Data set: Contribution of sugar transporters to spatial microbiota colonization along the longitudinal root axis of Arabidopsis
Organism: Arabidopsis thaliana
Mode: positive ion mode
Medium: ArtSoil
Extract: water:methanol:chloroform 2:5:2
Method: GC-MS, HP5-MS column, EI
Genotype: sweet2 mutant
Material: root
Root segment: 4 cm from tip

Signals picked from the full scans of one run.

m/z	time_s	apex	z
222.0	1461	2.2e3	-
356.0	1462	2.3e3	-
295.1	1462	3.9e3	-
369.1	1462	2.3e3	-
221.1	1463	9.1e3	-
355.1	1463	6.3e3	-
429.1	1464	3.8e3	1
504.1	1480	3.4e3	-
505.1	1480	2.5e3	-
429.1	1480	1.7e4	1
341.0	1480	9.5e3	1
369.1	1480	5.7e3	1
431.1	1480	5.3e3	1
401.0	1480	3.3e3	1
325.0	1480	2.2e3	-
295.1	1481	1.1e4	1
268.0	1481	2.4e3	-
503.1	1481	6.2e3	-
415.0	1481	3.6e3	1
361.2	1484	6.0e3	-
205.0	1484	3.2e3	-
204.1	1484	6.2e3	-
271.0	1485	2.0e3	-
156.0	1486	2.0e3	-
362.1	1488	2.1e3	-
97.0	1488	2.2e3	-
219.1	1497	4.8e3	-
179.0	1497	4.6e3	1
71.1	1497	3.2e3	-
97.0	1497	2.9e3	-
238.1	1497	2.7e3	-
236.0	1497	4.9e3	-
237.0	1497	2.1e3	-
85.1	1497	3.0e3	-
488.4	1497	2.6e3	1
97.0	1498	2.6e3	-
129.0	1529	3.9e3	-
96.9	1534	2.4e3	-
295.0	1534	2.2e3	1
221.1	1535	4.3e3	1
96.9	1543	2.4e3	-
342.0	1550	2.8e3	-
415.0	1550	2.6e3	-
222.0	1550	5.5e3	-
223.0	1550	3.7e3	1
401.0	1550	2.0e3	-
341.0	1550	8.3e3	-
369.1	1550	3.3e3	1
355.1	1551	1.7e4	1
431.1	1551	4.1e3	1
503.1	1551	4.0e3	-
221.1	1551	1.9e4	-
295.1	1551	7.0e3	1
504.1	1551	2.4e3	-
429.1	1551	1.2e4	1
316.2	1556	6.1e3	-
175.1	1557	2.9e3	-
361.1	1578	2.5e3	-
361.1	1583	2.1e3	-
204.1	1584	4.4e3	-
